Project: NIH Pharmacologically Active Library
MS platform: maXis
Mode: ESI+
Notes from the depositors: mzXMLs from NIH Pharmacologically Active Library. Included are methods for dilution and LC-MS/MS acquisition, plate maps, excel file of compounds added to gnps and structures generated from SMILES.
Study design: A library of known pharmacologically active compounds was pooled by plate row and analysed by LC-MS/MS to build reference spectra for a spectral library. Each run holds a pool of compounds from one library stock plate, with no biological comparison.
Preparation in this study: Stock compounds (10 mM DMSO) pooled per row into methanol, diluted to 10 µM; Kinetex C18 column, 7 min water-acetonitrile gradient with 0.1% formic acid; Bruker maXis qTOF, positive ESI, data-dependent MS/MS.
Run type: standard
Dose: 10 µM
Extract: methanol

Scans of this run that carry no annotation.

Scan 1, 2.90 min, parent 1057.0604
strong (>30%): 136.0727 943.9950 944.0612
medium (5-30%): 431.2775 626.7397 698.8777 722.8100 750.5112 759.7272 777.6395 869.5977 921.6892 926.6873 928.3724 943.8862 944.9749 945.3390 945.9980 949.6215 953.9690 960.6878 1039.0421

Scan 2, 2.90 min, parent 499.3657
strong (>30%): 116.1028 131.0875 151.0682 159.0825 164.0750 177.0940 182.0952 198.1872 232.9506 248.0896 327.1607 328.1506 398.1834 455.1720 481.3694
medium (5-30%): 159.0055 163.0771 174.0821 328.1759 346.9708 369.1898 447.8005

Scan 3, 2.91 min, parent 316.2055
strong (>30%): 107.0503 116.1048 123.1158 216.1190
medium (5-30%): 47.9382 94.0742 95.0866 101.0178 105.0692 106.0057 142.1094 145.0644 147.0754 150.0594 168.9366 190.0442 191.0966 197.0796 216.0266 231.0435 261.0547 262.0494

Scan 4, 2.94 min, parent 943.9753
strong (>30%): 396.4813 554.2157 637.7599 668.7385 690.7414 767.0024 789.0928 789.1319 791.1796 881.0446 934.3188
medium (5-30%): 434.3865 571.7502 711.7754 748.6909 752.3170 760.7971 772.6740

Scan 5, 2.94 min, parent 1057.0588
strong (>30%): 136.0717 138.0716 833.8176 887.3838 943.9865 944.9616 945.0044
medium (5-30%): 107.9636 132.8985 141.0461 382.3032 659.7716 699.2933 797.1196 814.8397 819.3743 881.6714 888.4158 943.8767 947.0286 949.0939 962.9592

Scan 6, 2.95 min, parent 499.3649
strong (>30%): 101.9528 116.1006 123.1267 131.0861 131.1125 135.0063 174.0763 177.0930 226.0877 277.2758 286.1182 327.1512 328.1289 331.8494 336.8755
medium (5-30%): 116.0727 117.0698 133.0661 158.8976 159.0858 295.1950 400.1836

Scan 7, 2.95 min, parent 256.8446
strong (>30%): 102.0901 123.1165 145.0496 202.1095
medium (5-30%): 95.0808 99.0397 101.0204 104.0943 108.0789 108.0871 113.0053 115.0692 134.0575 154.0650 156.9741 165.0682 170.9627 171.9562 184.1097 184.1736 199.9153 241.0951

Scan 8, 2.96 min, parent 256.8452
strong (>30%): 102.0905 123.1165 145.0501 202.1046
medium (5-30%): 78.0846 85.9321 95.0862 101.0269 101.0464 103.0975 111.1007 114.8707 121.1032 122.9611 124.1174 127.0355 141.1217 146.0418 171.1011 179.9662 198.0512 199.9352

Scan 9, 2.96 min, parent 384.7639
strong (>30%): 102.0894 107.0432 123.1140 128.1020 166.1620 184.1711 201.9243 202.1068 203.0997 228.1208 231.9097
medium (5-30%): 124.1226 145.0451 156.0129 156.1049 189.0058 215.0303 252.8966 283.0828 287.0279 309.0953 324.1964

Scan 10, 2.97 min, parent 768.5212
strong (>30%): 87.9121 102.0889 123.1188 131.9000 145.0500 185.1672 202.1081 299.8987 302.1883 324.1284 384.8955 385.2609 385.2872 404.2152 411.2888 467.3500 510.7932 564.2033 565.7882 585.3849 586.3533 655.1325

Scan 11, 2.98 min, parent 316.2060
strong (>30%): 102.0915 115.0381 123.1165
medium (5-30%): 46.0040 91.0602 94.0646 95.0071 99.0030 103.0954 107.0499 128.0155 128.1062 160.0715 167.0663 167.8958 168.0376 184.1647 196.0746 202.1104 202.1365 228.1364 316.2040

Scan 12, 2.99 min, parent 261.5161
strong (>30%): 90.8741 100.9145 101.0165 102.0965 105.0713 116.1051 119.0443 125.0223 145.0480 202.1064 204.1222 216.1233 216.9317 218.9209
medium (5-30%): 47.0057 93.0673 95.0847 126.0526 141.0697 144.0665 154.9854 169.0941

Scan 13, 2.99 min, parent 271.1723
strong (>30%): 93.8717 99.0457 102.0904 102.1097 116.1006 120.9915 128.0661 133.1006 141.0674 145.0504 146.1129 159.1210 165.1092 166.0773 181.1018 202.1091 231.1465 232.1371
medium (5-30%): 121.9524 165.0653 183.1038 191.0114

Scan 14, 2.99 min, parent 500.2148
strong (>30%): 117.0723 131.0601 131.0836 159.0758 215.9770 310.1601 314.0632 327.1540 328.1507 329.1682 329.6559 351.1058 351.1505 401.1917 409.1684 428.1740 460.1495 500.2162
medium (5-30%): 68.9269 178.0807 466.7783 474.9584

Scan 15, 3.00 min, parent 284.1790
strong (>30%): 101.0205 106.0691 110.8868 123.1172 124.1115 126.0568 128.1124 138.0553 143.0911 145.0510 146.0490 153.8131 162.0721 165.0222 184.0936 202.1026 203.1111 227.0974 228.1214 245.1638
medium (5-30%): 188.0302 282.1593

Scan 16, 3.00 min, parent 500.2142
strong (>30%): 159.0821 177.0892 327.1580
medium (5-30%): 70.0819 70.9628 117.0712 120.0586 174.0770 177.1181 178.0821 206.0950 242.9347 254.9137 309.1461 311.9543 328.1464 334.9098 342.8496 355.3932 369.1787 370.1584 435.7986

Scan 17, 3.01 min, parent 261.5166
strong (>30%): 116.1082 123.1152 142.1254 162.0748 202.1064
medium (5-30%): 93.0751 94.9471 99.0438 102.0957 102.8614 114.0914 115.0608 117.1066 125.1226 128.1013 140.9942 148.0743 160.9972 164.0879 200.9245 224.1826 234.9479

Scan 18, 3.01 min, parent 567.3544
strong (>30%): 136.9655 145.0622 171.9695 182.1035 191.0557 202.1057 203.1127 205.1560 209.0515 253.1059 324.2124 324.2506 344.8944 445.2565 455.3253 485.2865 485.3652 567.3582
medium (5-30%): 310.8654 355.9713 399.0780 478.8579

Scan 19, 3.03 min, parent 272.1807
strong (>30%): 95.0857 97.9908 116.1071 123.1147 124.1205 133.0547 146.1213 155.1020 165.0786 166.0805 170.1549 179.0729 181.0992 181.1068 183.0905 210.1118
medium (5-30%): 107.0453 145.0406 167.0767 184.1126 210.8684 252.9664

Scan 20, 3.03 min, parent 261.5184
strong (>30%): 102.0919 116.1064 123.1155 145.0472 202.1072
medium (5-30%): 50.9911 67.8947 95.0851 100.9085 102.0273 102.1198 103.0936 104.0944 110.0981 123.0230 125.1582 142.1233 143.0936 155.9758 204.1110 245.1422 246.1373

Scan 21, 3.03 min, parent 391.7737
strong (>30%): 99.0418 102.0923 116.1073 117.1087 123.1159 128.1051 142.1212 145.0478 158.0533 158.9579 159.0759 191.0473 202.1066 203.1226 216.0532 277.7834 313.9118 317.1716 323.1296 324.2182 341.7337 386.2560

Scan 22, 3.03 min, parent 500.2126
strong (>30%): 131.0833 327.1569
medium (5-30%): 116.1522 117.0696 118.0757 150.0645 151.0809 159.0784 163.0691 166.8119 177.0916 205.0818 248.1712 253.0203 298.8107 310.1358 328.1606 351.1545 393.1555 399.1812 402.3689 415.3680

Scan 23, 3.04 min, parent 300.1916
strong (>30%): 99.0436 115.0411 123.1134 143.0939 145.0497 159.0637 169.1030 202.1073 216.1224 245.1473
medium (5-30%): 73.9701 95.0887 105.0449 116.1136 117.1044 123.0760 144.0582 145.0813 146.0595 162.0744 184.0991 227.1348

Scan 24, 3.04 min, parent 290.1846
strong (>30%): 102.0890 123.1167 145.0470 202.1047
medium (5-30%): 44.9223 95.1255 99.0457 101.0225 103.0067 108.0899 115.0693 127.0356 128.1012 146.0467 180.0224 184.1639 203.0999 227.1365 228.1245 245.1017 254.0947 285.1698

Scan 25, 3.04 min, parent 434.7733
strong (>30%): 102.0932 123.1136 124.9734 145.0447 167.1668 202.1074 224.9073 227.1395 228.1305 241.0737 262.9947 275.9222 284.1768 284.8808 285.1872 295.8488 302.2008 310.8548
medium (5-30%): 166.1595 232.0857 296.8802 399.2289

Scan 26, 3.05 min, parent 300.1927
strong (>30%): 99.0452 116.1066 143.0937 145.0481 202.1077 216.1236
medium (5-30%): 86.8776 101.0205 102.0894 115.0671 116.0449 123.1143 126.0536 142.1223 144.0383 159.0650 169.0987 203.1128 224.8952 227.1353 228.1195 245.1458

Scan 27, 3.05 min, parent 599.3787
strong (>30%): 116.1058 123.1194 132.1219 145.0525 184.1776 202.1093 216.1249 285.1782 485.2759 567.3643 599.3790
medium (5-30%): 116.0299 159.0658 198.1774 284.1822 298.2034 320.8651 324.2145 362.0919 410.0345 493.7496 499.3078

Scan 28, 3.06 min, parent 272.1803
strong (>30%): 102.0855 107.0516 123.1135 141.0730 165.0703 166.0793 167.0792 171.0361 179.0835 181.0989 185.1201 195.0710 246.1372
medium (5-30%): 142.1190 145.0429 162.8789 174.0243 182.1029 184.1125 212.1593 222.9146 247.1406

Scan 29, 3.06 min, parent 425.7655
strong (>30%): 123.1153 202.1066 245.1499 284.6853
medium (5-30%): 102.0936 105.0652 143.0941 172.9835 179.1128 184.0820 184.1301 203.1081 234.1734 275.9287 284.2159 285.1813 290.9122 297.6894 324.2124 367.2550 368.2588 385.2602

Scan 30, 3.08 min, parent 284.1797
strong (>30%): 99.0451 123.1166 145.0488 202.1071
medium (5-30%): 51.9622 95.0843 98.9586 101.0200 102.0916 107.9285 124.1198 127.0368 142.0478 143.0928 146.0528 152.0361 156.1000 203.1091 215.8893 228.1236 245.1444 284.1819

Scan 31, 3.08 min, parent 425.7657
strong (>30%): 184.1321 202.1056
medium (5-30%): 93.0712 123.1175 138.0530 143.0887 145.0485 156.0951 184.1908 201.7943 203.1134 224.9101 228.1234 245.1459 267.1749 285.1807 297.6835 304.1985 310.1987 324.2206 384.7239 423.3320

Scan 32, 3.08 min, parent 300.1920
strong (>30%): 71.0063 99.0464 102.0945 111.0483 116.1092 119.0530 123.1153 129.1079 139.9279 143.0934 145.0530 159.0620 162.0747 169.0920 202.1034
medium (5-30%): 186.8122 194.9071 216.1175 219.1477 228.1214 245.1499 280.0836

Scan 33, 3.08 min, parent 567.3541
strong (>30%): 93.1173 123.1135 124.1093 137.9221 145.0504 156.9492 202.1075 224.0185 228.1214 292.8607 293.3378 312.0032 321.9709 325.2312 353.2498 362.8118 376.8164 450.4116 485.2790 486.3080 486.3387 561.3752

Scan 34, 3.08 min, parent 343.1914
strong (>30%): 145.0523 157.0863 202.1042 262.1398
medium (5-30%): 101.0225 102.0912 103.0936 128.1012 143.0959 146.0490 151.0217 185.0617 185.1158 203.0913 205.8606 214.9516 227.0674 228.1214 245.1545 249.1032 324.2324 341.2443

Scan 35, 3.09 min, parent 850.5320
strong (>30%): 202.1087 284.1779 769.4574 850.5253 850.5448
medium (5-30%): 195.1044 228.1193 248.9996 285.1596 286.1823 325.2188 331.8205 343.2105 367.2153 420.9561 451.9547 485.2832 485.3253 523.9859 623.0877 768.4532 807.5781

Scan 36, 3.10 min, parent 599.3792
strong (>30%): 99.0457 102.0654 102.0895 124.1182 128.1054 130.0981 159.0644 202.1003 216.1221 294.9455 315.9992 385.2704 411.2906 416.2119 484.5669 543.3148
medium (5-30%): 96.0791 242.1444 300.2125 332.3174 386.2761 417.2521

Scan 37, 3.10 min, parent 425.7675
strong (>30%): 145.0474 146.0514 156.0975 202.1069 284.1890 284.6847 285.1783 324.2201
medium (5-30%): 60.0745 123.1162 126.0705 127.0535 130.9644 139.8996 143.0847 184.1311 228.1214 243.1516 245.1405 246.1715 262.9977 311.1987

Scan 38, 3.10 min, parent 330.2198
strong (>30%): 106.0652 116.1061 117.1108 123.1169 157.8606 177.0199 178.0170 178.1232 193.0718 212.1129 216.1233 221.0671 224.2062 249.0624 254.0596 262.0979 263.0881 265.0611 267.0791 269.1141 280.0836 298.0953

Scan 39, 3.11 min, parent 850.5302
strong (>30%): 195.1433 202.1064 228.1093 284.1743 285.1801 286.1957 336.9268 406.3229 485.2857 543.9877 548.8310 578.9929 581.0350 596.4989 614.7590 620.7399 639.9736 675.9431 768.5137 769.4631 807.8156 808.0024

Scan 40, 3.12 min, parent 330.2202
strong (>30%): 116.1070 123.1164 182.0710
medium (5-30%): 108.0836 115.0420 117.1031 137.0399 142.1158 143.0530 145.0501 152.0630 170.9060 181.0685 187.0762 191.0362 192.0343 202.1148 222.0851 255.1331 280.0958 281.1004 286.3337

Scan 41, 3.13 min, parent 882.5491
strong (>30%): 73.0911 102.0875 110.1001 184.1719 216.1222 285.1898 324.2108 375.8665 418.8963 422.2147 429.9014 450.6819 500.7991 517.8033 526.6728 543.2591 554.3611 581.3901 612.7225 615.2427 644.8620 676.1141

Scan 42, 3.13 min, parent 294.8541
strong (>30%): 62.0780 68.0013 95.0826 99.0438 99.0893 101.0232 102.0915 102.1167 115.0377 123.1181 124.1190 132.8504 143.0900 143.9877 145.0503 159.0691 175.0103 202.1058 203.1139 215.0333 234.9141 284.1834

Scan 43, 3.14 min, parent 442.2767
strong (>30%): 96.0186 102.0920 123.1223 124.1182 142.1213 143.0911 145.0477 159.0633 169.0997 170.0821 182.1248 202.0969 203.1139 216.1175 245.1420 283.8770 285.1864 302.8669 373.0817 406.3068 410.0909 416.2566

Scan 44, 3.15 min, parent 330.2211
strong (>30%): 116.1065
medium (5-30%): 115.0380 117.1132 123.1174 133.0490 142.1211
weak (<5%): 53.9976 59.0361 71.9385 72.9277 95.0888 100.9924 116.0469 116.0769 121.1009 153.9661 158.0081 199.1900 218.8618 274.8979 302.1881 330.2251

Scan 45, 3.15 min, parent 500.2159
strong (>30%): 327.1538
medium (5-30%): 72.8904 116.0705 117.0652 131.0827 133.0706 152.0384 159.0793 160.0890 161.8111 163.0687 174.0775 177.0897 189.0413 201.0145 215.0477 242.9001 278.1182 278.9121 328.1614 329.1475 399.1727

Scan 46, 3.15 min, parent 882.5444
strong (>30%): 102.0900 123.1160 128.1258 136.0722 167.1640 185.1698 202.0958 202.1194 216.1229 245.1512 285.1808 286.1921 298.2071 304.2017 357.8997 385.2643 498.9907 512.9185 619.8768
medium (5-30%): 166.1590 485.8512 670.4841

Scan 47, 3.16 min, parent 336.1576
strong (>30%): 94.9896 136.0618 204.1220 230.9346
medium (5-30%): 102.0955 107.0308 122.0512 153.9044 161.1257 202.1024 203.8747 205.1271 222.0357 275.9549 278.9220 290.9086 295.9032 297.0341
weak (<5%): 120.1631

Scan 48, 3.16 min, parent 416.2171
strong (>30%): 67.9061 99.0428 102.0935 115.0367 159.0702 162.0771 199.0889 214.1351 216.1202 217.1265 254.9136
medium (5-30%): 121.1009 123.1186 145.0476 147.0489 174.0793 183.9800 202.1307 216.0880 228.1212 252.9060 297.1817

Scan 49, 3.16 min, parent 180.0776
strong (>30%): 72.9515 73.9050 83.9564 100.0783 106.0344 128.0492 134.9461 141.0649 152.0531 165.0699 166.0798
medium (5-30%): 116.0598 178.0593 178.2134

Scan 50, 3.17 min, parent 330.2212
strong (>30%): 116.1073
medium (5-30%): 50.9769 53.9684 54.0137 92.0562 95.1002 101.0264 109.1082 115.0361 115.0401 115.0482 117.1121 123.1159 124.9599 142.1201 152.9823 215.0536 219.1004 238.1219 259.0872 266.1703 295.0821

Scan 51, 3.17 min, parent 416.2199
strong (>30%): 159.0662 216.1212
medium (5-30%): 45.0558 54.9850 69.0937 95.0875 99.0445 100.0465 102.0930 115.0380 123.1158 145.0505 146.0489 160.0689 177.0896 184.1340 197.1447 202.1067 216.7850 217.1248 234.8621 242.1371

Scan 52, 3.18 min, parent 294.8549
strong (>30%): 99.0455 102.0907 123.1141 145.0482
medium (5-30%): 67.9340 95.0890 103.9826 115.0371 124.1137 127.0332 128.1067 140.1374 143.0889 144.0617 158.9151 159.0583 184.1637 193.1436 202.1080 203.1053 216.1232 223.0576

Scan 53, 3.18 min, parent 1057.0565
strong (>30%): 136.0304 136.0702 154.0921 168.1330 423.7946 467.3674 480.3697 548.8214 732.7916 793.5213 943.9575 944.0078 944.0646 945.0049 945.9995 949.4308
medium (5-30%): 430.9955 484.3345 588.7654 664.9031 768.6623 806.5598

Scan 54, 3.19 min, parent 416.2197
strong (>30%): 99.0430 102.0909 115.0378 123.1169 145.0487 159.0645 162.0722 202.1070 203.1088 216.1237
medium (5-30%): 101.0202 105.0428 121.1011 126.0527 128.1057 146.0539 151.1514 156.1722 193.9579 214.9282 228.1455 241.9149

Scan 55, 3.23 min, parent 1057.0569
strong (>30%): 136.0690 943.9917
medium (5-30%): 81.9335 140.0739 371.2885 497.8979 514.8364 524.2273 545.8787 606.7706 631.7975 673.2035 732.7651 770.4628 792.4344 815.7777 856.0339 886.5956 893.0078 908.0114 922.0276 1053.7411

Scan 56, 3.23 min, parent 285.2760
strong (>30%): 99.0397 111.0797 124.1226 143.0887 145.0510 149.0591 197.0665 205.8663 212.1390 214.1353 221.8728 227.1424 228.2266
medium (5-30%): 54.0357 102.0916 123.1179 171.0778 208.1142 255.9794
weak (<5%): 141.8628

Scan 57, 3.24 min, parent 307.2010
strong (>30%): 101.0235 102.0908 116.1047 123.1193 128.1079 130.0754 142.1206 145.0520 165.0888 202.1078 203.0941 246.1341
medium (5-30%): 99.0458 107.8789 124.1116 127.0356 146.1188 200.1380 203.1236 216.1184 222.8612 261.1386

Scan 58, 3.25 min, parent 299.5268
strong (>30%): 99.0425 102.0912 116.1067 123.1148 145.0477 159.0621 202.1075 228.1244
medium (5-30%): 101.0216 110.0709 113.9468 115.0400 126.0504 127.0334 140.1304 142.1166 144.0628 185.1023 216.1246 217.1261 227.1398 240.1505

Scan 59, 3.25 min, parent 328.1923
strong (>30%): 99.0468 123.0826 123.1165 145.0451 146.0557 156.0991 202.1088
medium (5-30%): 86.9110 95.0110 101.0565 116.1067 121.1054 124.1204 139.1050 143.0919 160.0589 184.1071 184.1261 188.1477 216.1190 242.1348 245.1486

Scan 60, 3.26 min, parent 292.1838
strong (>30%): 123.1169 145.0493 159.0658 202.1060
medium (5-30%): 96.0811 99.0437 102.0934 103.9806 115.0393 126.0504 128.1124 132.1082 146.0528 182.9342 199.8143 228.1214 242.1348 245.1546 246.1528 266.1446 275.1094 276.1867

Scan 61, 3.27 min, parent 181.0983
strong (>30%): 68.0013 128.9384 138.9643 141.0701 165.0694 166.0793 167.0751 176.0573 179.0743
medium (5-30%): 50.9542

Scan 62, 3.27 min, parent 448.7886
strong (>30%): 97.9927 116.1097 123.1161 145.0502 161.1082 167.9165 199.1874 200.1324 202.1098 216.1296 228.1155 240.8790 267.0351 293.9893 294.3478 313.8765 337.0950 338.9210 347.0192 384.0139 426.8409 446.8410

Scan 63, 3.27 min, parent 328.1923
strong (>30%): 91.0545 102.0936 115.0500 117.0700 118.0735 133.0616 140.1390 145.0499 151.0707 153.9811 159.0670 164.0292 174.0822 184.1099 202.1031 206.9960 211.1170 246.1435 272.9579 291.0617 310.1428 324.2172
